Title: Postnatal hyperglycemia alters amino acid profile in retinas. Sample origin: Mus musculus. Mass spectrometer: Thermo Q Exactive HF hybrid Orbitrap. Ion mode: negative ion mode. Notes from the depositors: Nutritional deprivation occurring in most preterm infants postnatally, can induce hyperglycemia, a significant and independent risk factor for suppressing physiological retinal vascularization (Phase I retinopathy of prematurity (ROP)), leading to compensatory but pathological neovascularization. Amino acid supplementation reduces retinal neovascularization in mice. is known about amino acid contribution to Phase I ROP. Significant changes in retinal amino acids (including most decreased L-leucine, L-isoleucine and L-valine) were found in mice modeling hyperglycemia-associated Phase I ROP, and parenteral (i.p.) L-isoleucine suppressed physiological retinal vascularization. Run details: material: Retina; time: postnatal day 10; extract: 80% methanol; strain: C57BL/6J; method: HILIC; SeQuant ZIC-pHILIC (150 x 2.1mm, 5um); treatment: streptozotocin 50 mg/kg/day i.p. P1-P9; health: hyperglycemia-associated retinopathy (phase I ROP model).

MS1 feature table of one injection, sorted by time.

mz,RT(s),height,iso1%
118.9170,1020,2.3e4,-
532.5438,1020,2.2e4,-
686.0999,1020,1.9e4,30
135.0302,1020,1.9e4,-
761.0918,1020,1.9e4,-
128.0706,1020,1.8e4,-
423.0395,1020,1.8e4,-
222.8600,1020,1.7e4,-
441.9847,1020,1.6e4,-
128.5262,1021,1.0e5,-
284.0410,1021,7.4e4,-
512.0894,1021,2.9e4,-
94.9628,1021,2.7e4,-
213.0636,1021,2.4e4,-
372.0083,1021,2.4e4,-
122.9924,1021,2.0e4,-
85.0113,1021,1.7e4,-
418.0296,1022,1.5e5,12
146.0447,1022,1.2e5,-
172.0606,1022,9.9e4,9
358.0091,1022,9.3e4,14
196.0607,1022,7.8e4,9
137.5315,1022,5.6e4,-
398.0392,1022,3.8e4,-
173.0082,1022,3.3e4,-
440.0113,1022,3.2e4,-
190.9713,1022,3.1e4,-
679.0787,1022,2.3e4,26
249.1451,1022,2.2e4,-
701.0612,1022,2.2e4,-
258.0615,1022,2.0e4,-
320.3743,1022,1.7e4,-
685.0966,1024,7.3e4,-
424.0358,1024,5.7e4,15
380.0290,1024,5.0e4,12
91.0389,1024,2.3e4,-
362.0181,1024,2.0e4,-
358.0176,1024,1.9e4,-
172.9307,1024,1.9e4,-
150.5212,1024,1.8e4,-
